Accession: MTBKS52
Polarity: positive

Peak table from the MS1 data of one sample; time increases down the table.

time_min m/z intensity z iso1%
16.90 406.326 5.5e1 - -
16.90 748.759 4.1e1 - -
16.90 702.682 7.6e1 - -
16.90 716.687 5.7e1 - -
16.91 579.560 9.5e1 - -
16.91 522.500 7.7e1 - -
16.91 740.703 4.8e1 - -
16.91 531.418 4.6e1 - -
16.91 542.569 4.0e1 - -
16.91 515.527 1.3e1 - -
16.92 645.605 8.6e1 - -
16.92 670.617 6.3e1 - -
16.92 712.664 5.1e1 - -
16.93 496.485 4.9e1 - -
16.93 407.321 2.1e1 - -
16.94 265.966 8.6e1 - -
16.94 684.629 7.2e1 - -
16.94 362.932 7.0e1 - -
16.94 625.632 5.6e1 - -
16.94 691.696 4.2e1 - -
16.95 586.537 7.7e1 - -
16.95 671.609 7.2e1 - -
16.95 597.603 6.2e1 - -
16.95 641.587 5.7e1 - -
16.95 508.490 5.6e1 - -
16.95 494.453 4.7e1 - -
16.95 540.541 8.9e1 - -
16.95 560.515 7.7e1 - -
16.95 563.519 6.7e1 - -
16.95 703.673 4.6e1 - -
16.95 494.464 4.2e1 - -
16.96 524.504 8.1e1 - -
16.97 579.568 7.9e1 - -
16.97 661.624 7.9e1 - -
16.98 730.716 5.3e1 - -
16.98 492.466 3.6e1 - -
17.00 615.545 7.0e1 - -
17.00 643.584 6.5e1 - -
17.01 393.296 7.3e1 - -
17.01 566.881 5.2e1 - -
17.01 605.916 2.9e1 - -
17.01 741.682 2.8e1 - -
17.02 721.725 5.3e1 - -
17.02 146.979 3.2e1 - -
17.02 763.731 2.6e1 - -
17.03 546.505 8.6e1 - -
17.03 600.542 8.3e1 - -
17.03 572.504 5.7e1 - -
17.03 136.024 2.6e1 - -
17.03 503.417 2.6e1 - -
17.04 115.088 9.6e1 - -
17.04 698.658 8.6e1 - -
17.04 694.692 8.0e1 - -
17.04 687.647 7.9e1 - -
17.04 487.359 7.1e1 - -
17.04 599.542 6.4e1 - -
17.05 553.543 8.8e1 - -
17.05 566.894 8.0e1 - -
17.05 671.620 7.8e1 - -
17.05 734.775 7.5e1 - -
17.05 717.688 5.4e1 - -
17.05 355.281 3.5e1 - -
17.05 490.421 3.0e1 - -
17.05 906.867 2.8e1 - -
17.06 677.669 9.2e1 - -
17.06 718.710 8.9e1 - -
17.06 689.656 7.5e1 - -
17.06 544.485 6.2e1 - -
17.06 518.461 6.0e1 - -
17.06 741.901 2.6e1 - -
17.06 563.543 8.4e1 - -
17.06 539.530 8.2e1 - -
17.06 549.507 7.5e1 - -
17.06 756.713 3.6e1 - -
17.07 551.519 9.4e1 - -
17.07 585.499 5.1e1 - -
17.07 727.668 4.2e1 - -
17.08 362.929 9.2e1 - -
17.08 680.697 7.9e1 - -
17.08 495.473 3.6e1 - -
17.09 584.577 8.4e1 - -
17.09 611.615 8.0e1 - -
17.09 707.685 7.5e1 - -
17.09 583.598 7.1e1 - -
17.09 531.421 6.9e1 - -
17.09 724.676 5.6e1 - -
17.09 507.467 3.6e1 - -
17.09 470.472 3.0e1 - -
17.10 732.721 7.8e1 - -
17.10 520.483 7.4e1 - -
17.11 667.637 8.1e1 - -
17.11 691.677 7.8e1 - -
17.11 687.654 7.4e1 - -
17.11 464.396 2.3e1 - -
17.12 701.657 7.2e1 - -
17.12 542.555 6.6e1 - -
17.12 146.983 4.5e1 - -
17.12 773.769 3.1e1 - -
17.12 615.562 9.3e1 - -
17.13 669.600 6.1e1 - -
17.13 393.306 4.1e1 - -
17.14 561.498 5.6e1 - -
17.14 511.499 5.3e1 - -
17.14 492.454 4.3e1 - -
17.15 737.555 5.9e1 - -
17.16 663.677 7.0e1 - -
17.16 493.453 4.2e1 - -
17.17 523.488 6.5e1 - -
17.17 1348.876 6.1e1 - -
17.17 634.862 6.0e1 - -
17.17 733.705 5.3e1 - -
17.17 691.145 3.3e1 - -
17.17 1042.830 2.9e1 - -
17.17 102.089 2.5e1 - -
17.17 677.659 9.4e1 - -
17.17 566.882 7.8e1 - -
17.17 703.661 7.7e1 - -
17.17 689.172 6.4e1 - -
17.17 494.463 6.1e1 - -
17.17 519.450 4.2e1 - -
17.18 535.500 6.6e1 - -
17.18 504.453 4.6e1 - -
17.19 522.496 9.3e1 - -
17.19 601.546 9.0e1 - -
17.19 706.704 8.9e1 - -
17.19 566.890 8.7e1 - -
17.19 712.666 5.8e1 - -
17.20 700.668 9.1e1 - -
17.20 144.987 8.5e1 - -
17.20 422.336 8.0e1 - -
17.20 500.510 4.0e1 - -
17.20 776.762 3.1e1 - -
17.21 598.618 7.4e1 - -
17.21 587.534 6.7e1 - -
17.21 547.503 6.6e1 - -
17.21 700.226 6.1e1 - -
17.21 509.484 5.5e1 - -
17.21 877.841 2.6e1 - -
17.22 699.220 8.1e1 - -
17.22 443.329 7.5e1 - -
17.22 498.495 6.6e1 - -
17.22 480.455 4.2e1 - -
17.22 537.915 3.8e1 - -
17.22 527.436 3.5e1 - -
17.22 938.744 2.5e1 - -
17.23 506.474 7.6e1 - -
17.23 496.484 7.1e1 - -
17.23 708.730 5.4e1 - -
17.23 186.154 2.5e1 - -
17.23 687.652 8.9e1 - -
17.23 720.715 8.0e1 - -
17.23 605.902 3.6e1 - -
17.24 512.506 8.1e1 - -
17.24 537.516 7.7e1 - -
17.24 587.523 7.7e1 - -
17.24 129.992 5.1e1 - -
17.24 715.675 5.0e1 - -
17.25 600.538 8.3e1 - -
17.25 572.517 7.3e1 - -
17.25 693.674 7.1e1 - -
17.25 599.533 6.9e1 - -
17.25 484.476 5.2e1 - -
17.25 518.463 5.1e1 - -
17.25 1004.245 2.2e1 - -
17.26 718.713 9.2e1 - -
17.27 675.649 9.5e1 - -
17.27 974.819 3.8e1 - -
17.27 776.779 2.5e1 - -
17.28 443.334 9.1e1 - -
17.28 737.720 4.8e1 - -
17.28 355.291 4.4e1 - -
17.28 531.418 8.4e1 - -
17.28 699.641 7.0e1 - -
17.28 598.604 6.6e1 - -
17.28 535.502 6.3e1 - -
17.28 729.667 4.3e1 - -
17.29 657.596 8.6e1 - -
17.29 906.836 4.7e1 - -
17.29 680.550 4.4e1 - -
17.30 680.695 8.3e1 - -
17.30 740.713 5.5e1 - -
17.30 468.442 4.4e1 - -
17.30 470.465 3.7e1 - -
17.30 393.295 3.3e1 - -
17.30 707.580 2.3e1 - -
17.31 704.685 9.2e1 - -
17.31 537.389 8.4e1 - -
17.31 546.492 7.9e1 - -
17.32 643.568 8.2e1 - -
17.32 698.659 7.9e1 - -
17.32 146.985 4.0e1 - -
17.33 683.626 7.0e1 - -
17.34 706.699 9.1e1 - -
17.34 566.893 9.1e1 - -
17.34 758.734 5.0e1 - -
17.34 609.462 2.2e1 - -
17.34 1074.740 2.0e1 - -
17.34 613.556 9.2e1 - -
17.34 711.644 5.8e1 - -
17.34 452.409 3.7e1 - -
17.35 700.669 8.3e1 - -
17.35 553.554 8.0e1 - -
17.35 734.747 7.5e1 - -
17.35 601.536 7.3e1 - -
17.35 717.664 6.8e1 - -
17.35 792.763 2.8e1 - -
17.35 479.422 2.8e1 - -
17.36 115.088 9.1e1 - -
17.36 710.664 6.3e1 - -
17.36 497.495 4.5e1 - -
17.36 516.437 3.4e1 - -
17.37 702.866 6.6e1 - -
17.37 523.503 6.4e1 - -
17.37 469.927 4.9e1 - -
17.37 695.474 2.5e1 - -
17.38 115.086 9.1e1 - -
17.38 525.507 7.6e1 - -
17.38 838.825 7.4e1 - -
17.39 719.703 4.4e1 - -
17.39 605.902 4.3e1 - -
17.39 561.507 7.6e1 - -
17.40 691.676 7.4e1 - -
17.40 572.510 7.3e1 - -
17.40 544.478 4.2e1 - -
17.41 673.634 9.1e1 - -
17.41 643.586 9.0e1 - -
17.41 699.658 6.9e1 - -
17.41 571.510 6.8e1 - -
17.41 743.688 3.1e1 - -
17.41 796.771 2.6e1 - -
17.42 510.497 9.4e1 - -
17.42 770.824 9.4e1 - -
17.42 615.552 8.1e1 - -
17.42 685.640 7.5e1 - -
17.42 535.493 6.1e1 - -
17.42 516.462 3.9e1 - -
17.43 547.491 6.9e1 - -
17.43 573.508 6.2e1 - -
17.43 443.326 5.8e1 - -
17.44 670.615 9.2e1 - -
17.44 601.539 8.2e1 - -
17.44 714.674 8.0e1 - -
17.44 146.984 3.5e1 - -
17.44 465.406 2.6e1 - -
17.44 467.422 2.4e1 - -
17.45 711.657 5.0e1 - -
17.45 470.456 4.4e1 - -
17.46 718.715 8.1e1 - -
17.46 537.511 7.5e1 - -
17.46 506.460 5.8e1 - -
17.46 513.517 3.8e1 - -
17.46 505.449 3.8e1 - -
17.46 517.457 3.2e1 - -
17.47 770.830 9.1e1 - -
17.47 657.592 9.0e1 - -
17.47 734.767 7.8e1 - -
17.47 671.602 7.8e1 - -
17.47 625.622 7.5e1 - -
17.47 556.558 7.4e1 - -
17.47 627.566 7.1e1 - -
17.47 760.777 4.6e1 - -
17.47 468.464 4.2e1 - -
17.47 739.672 3.9e1 - -
17.47 450.413 2.4e1 - -
17.48 656.614 9.3e1 - -
17.48 684.639 9.3e1 - -
17.48 615.568 8.9e1 - -
17.48 469.926 5.7e1 - -
17.48 527.523 4.4e1 - -
17.48 355.270 2.4e1 - -
17.49 520.487 8.4e1 - -
17.49 506.469 6.2e1 - -
17.49 478.436 3.9e1 - -
17.49 497.472 3.4e1 - -
17.50 611.604 8.5e1 - -
17.50 523.487 5.8e1 - -
17.50 673.893 3.7e1 - -
17.50 513.524 2.8e1 - -
17.50 546.499 8.3e1 - -
17.50 599.514 6.8e1 - -
17.50 682.606 5.5e1 - -
17.50 746.758 4.5e1 - -
17.50 839.798 2.4e1 - -
17.51 701.646 7.1e1 - -
17.51 530.448 4.4e1 - -
17.51 502.458 2.4e1 - -
17.52 560.513 9.1e1 - -
17.52 512.515 8.6e1 - -
17.52 586.533 7.6e1 - -
17.52 745.702 4.6e1 - -
17.52 443.333 4.3e1 - -
17.52 491.413 2.8e1 - -
17.53 673.628 9.5e1 - -
17.53 496.479 7.0e1 - -
17.53 469.932 6.5e1 - -
17.53 741.691 3.3e1 - -
17.54 706.711 8.8e1 - -
17.54 575.525 8.6e1 - -
17.54 508.490 7.7e1 - -
17.55 700.664 9.1e1 - -
17.55 482.466 7.3e1 - -
17.55 547.494 6.1e1 - -
17.55 657.601 8.0e1 - -
17.55 641.567 7.3e1 - -
17.55 703.650 5.8e1 - -
17.55 470.474 3.2e1 - -
17.56 675.649 9.1e1 - -
17.56 452.413 2.9e1 - -
17.57 539.519 8.7e1 - -
17.57 537.916 3.5e1 - -
17.58 684.634 8.0e1 - -
17.58 605.895 4.2e1 - -
17.58 501.405 2.5e1 - -
17.59 546.494 8.4e1 - -
17.59 563.520 8.3e1 - -
17.59 611.604 7.5e1 - -
17.59 712.650 5.9e1 - -
17.59 421.321 5.8e1 - -
17.59 103.957 3.9e1 - -
17.59 681.561 3.6e1 - -
17.61 186.155 3.3e1 - -
17.61 586.533 7.3e1 - -
17.61 129.992 4.2e1 - -
17.61 731.704 3.2e1 - -
17.62 1006.758 4.9e1 - -
17.62 480.460 4.0e1 - -
17.63 686.646 8.8e1 - -
17.65 671.617 8.4e1 - -
17.65 670.619 7.3e1 - -
17.65 703.681 6.1e1 - -
17.65 673.878 5.9e1 - -
17.65 146.982 5.9e1 - -
17.66 615.545 7.9e1 - -
17.66 673.895 5.6e1 - -
17.66 1414.674 3.5e1 - -
17.66 1246.782 9.4e1 - -
17.66 587.537 6.4e1 - -
17.66 877.858 6.3e1 - -
17.66 1013.817 4.7e1 - -
17.67 614.561 9.0e1 - -
17.67 657.593 7.1e1 - -
17.67 685.624 6.6e1 - -
17.67 945.849 5.3e1 - -
17.67 1008.814 3.8e1 - -
17.68 687.643 7.1e1 - -
17.68 669.612 5.9e1 - -
17.68 626.546 5.3e1 - -
17.68 531.446 5.1e1 - -
17.68 711.663 4.2e1 - -
17.68 694.487 3.8e1 - -
17.68 854.810 3.3e1 - -
17.69 1382.736 6.3e1 - -
17.69 742.702 4.5e1 - -
17.69 787.793 2.5e1 - -
17.70 549.521 7.8e1 - -
17.70 768.725 4.1e1 - -
17.71 741.865 7.3e1 - -
17.71 539.529 6.7e1 - -
17.71 511.487 3.8e1 - -
17.72 560.500 7.8e1 - -
17.72 534.499 7.4e1 - -
17.72 547.492 6.9e1 - -
17.72 809.854 5.5e1 - -
17.72 544.485 4.6e1 - -
17.72 748.680 4.1e1 - -
17.72 734.613 3.2e1 - -
17.73 615.560 9.0e1 - -
17.73 613.539 6.0e1 - -
17.73 494.458 4.6e1 - -
17.73 476.413 1.8e1 - -
17.74 701.643 8.2e1 - -
17.74 479.436 2.2e1 - -
17.75 629.570 8.9e1 - -
17.75 572.510 6.3e1 - -
17.75 496.488 6.2e1 - -
17.75 802.784 5.8e1 - -
17.76 684.628 6.6e1 - -
17.76 599.500 5.0e1 - -
17.76 466.421 4.7e1 - -
17.76 528.546 3.8e1 - -
17.77 656.619 8.8e1 - -
17.77 680.678 8.6e1 - -
17.77 549.514 7.1e1 - -
17.77 498.498 6.5e1 - -
17.77 726.679 5.6e1 - -
17.77 494.468 4.9e1 - -
17.77 491.422 2.9e1 - -
17.77 716.692 8.5e1 - -
17.77 522.495 8.2e1 - -
17.77 534.490 7.7e1 - -
17.77 711.643 5.9e1 - -
17.77 537.908 4.0e1 - -
17.78 561.506 8.2e1 - -
17.78 641.567 7.4e1 - -
17.79 537.508 7.6e1 - -
17.79 655.595 7.1e1 - -
17.82 192.980 8.9e1 - -
17.82 486.815 5.0e1 - -
17.83 304.893 9.5e1 - -
17.83 103.508 8.1e1 - -
